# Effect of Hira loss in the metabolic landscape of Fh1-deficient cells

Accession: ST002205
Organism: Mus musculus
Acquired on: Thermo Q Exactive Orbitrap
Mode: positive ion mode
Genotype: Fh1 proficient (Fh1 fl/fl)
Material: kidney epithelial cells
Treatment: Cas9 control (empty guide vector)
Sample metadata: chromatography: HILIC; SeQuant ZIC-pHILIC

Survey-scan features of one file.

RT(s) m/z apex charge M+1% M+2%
598 218.102 2.6e5 - - -
598 199.180 2.4e5 - - -
599 88.076 1.6e6 - - -
599 165.113 8.9e5 - - -
599 130.122 8.6e5 - - -
599 128.070 7.7e5 - - -
599 447.690 4.8e5 - - -
599 98.983 4.8e5 - - -
599 225.134 4.5e5 - - -
599 100.112 4.3e5 - - -
599 231.124 3.9e5 - - -
599 109.076 3.5e5 - - -
599 151.096 3.4e5 - - -
599 261.159 3.4e5 - - -
599 173.092 3.3e5 - - -
599 102.091 3.2e5 - - -
599 684.200 3.2e5 - - -
599 188.957 3.0e5 - - -
599 97.040 2.9e5 - - -
599 86.096 2.7e5 - - -
599 403.127 2.3e5 - - -
600 79.021 2.0e6 - - -
600 241.154 1.0e6 - - -
600 810.131 9.0e5 1 31 -
600 325.126 6.1e5 - - -
600 156.138 3.3e5 - - -
600 304.161 3.2e5 - - -
600 344.227 3.2e5 - - -
600 168.043 2.9e5 - - -
600 172.097 2.6e5 - - -
601 486.280 2.8e5 - - -
601 212.016 2.2e5 - - -
602 87.044 2.5e6 - - -
602 76.039 2.2e6 - - -
602 100.076 6.3e5 - - -
602 136.087 4.0e5 - - -
602 245.149 3.6e5 - - -
602 127.086 3.6e5 - - -
602 286.201 3.5e5 - - -
602 161.092 2.9e5 - - -
602 135.101 2.9e5 - - -
602 142.097 2.7e5 - - -
602 297.159 2.5e5 - - -
602 336.180 2.4e5 - - -
602 190.957 2.4e5 - - -
602 134.081 2.4e5 - - -
602 685.202 2.3e5 - - -
602 246.133 2.2e5 - - -
603 101.060 7.5e5 - - -
603 111.117 7.3e5 - - -
603 98.983 5.6e5 - - -
603 139.050 4.3e5 - - -
603 111.074 4.1e5 - - -
603 99.055 3.9e5 - - -
603 332.185 3.7e5 - - -
603 72.081 2.8e5 - - -
603 162.043 2.7e5 - - -
603 180.086 2.4e5 - - -
603 180.102 2.2e5 - - -
605 329.173 2.2e6 1 14 -
605 344.034 5.8e5 - - -
605 128.082 4.3e5 - - -
605 212.127 3.5e5 - - -
605 550.708 3.2e5 - - -
605 144.085 3.1e5 - - -
605 174.992 2.6e5 - - -
605 867.338 2.4e5 - - -
606 212.081 1.5e6 - - -
606 133.080 5.3e5 - - -
606 405.199 4.5e5 - - -
606 198.123 3.5e5 - - -
606 158.117 3.2e5 - - -
607 656.251 2.7e6 1 29 -
607 156.070 7.5e5 - - -
607 339.620 6.6e5 - - -
607 405.171 6.5e5 - - -
607 156.082 5.6e5 - - -
607 406.202 4.9e5 - - -
607 168.113 4.2e5 - - -
607 401.195 2.7e5 - - -
607 235.154 2.7e5 - - -
608 381.145 2.5e6 1 17 5
608 251.069 1.1e6 - - -
608 461.138 9.2e5 1 13 -
608 158.081 7.3e5 - - -
608 469.197 4.2e5 2 70 -
608 226.107 3.9e5 - - -
608 402.039 3.3e5 - - -
608 383.204 3.3e5 - - -
608 170.081 2.6e5 - - -
609 634.269 2.2e6 1 30 19
609 235.634 1.0e6 2 36 -
609 156.083 7.9e5 - - -
609 402.143 7.1e5 - - -
609 156.071 5.4e5 - - -
609 458.249 3.1e5 - - -
610 117.066 1.5e6 - - -
610 157.074 1.0e6 - - -
610 343.164 7.8e5 - - -
610 275.103 6.6e5 - - -
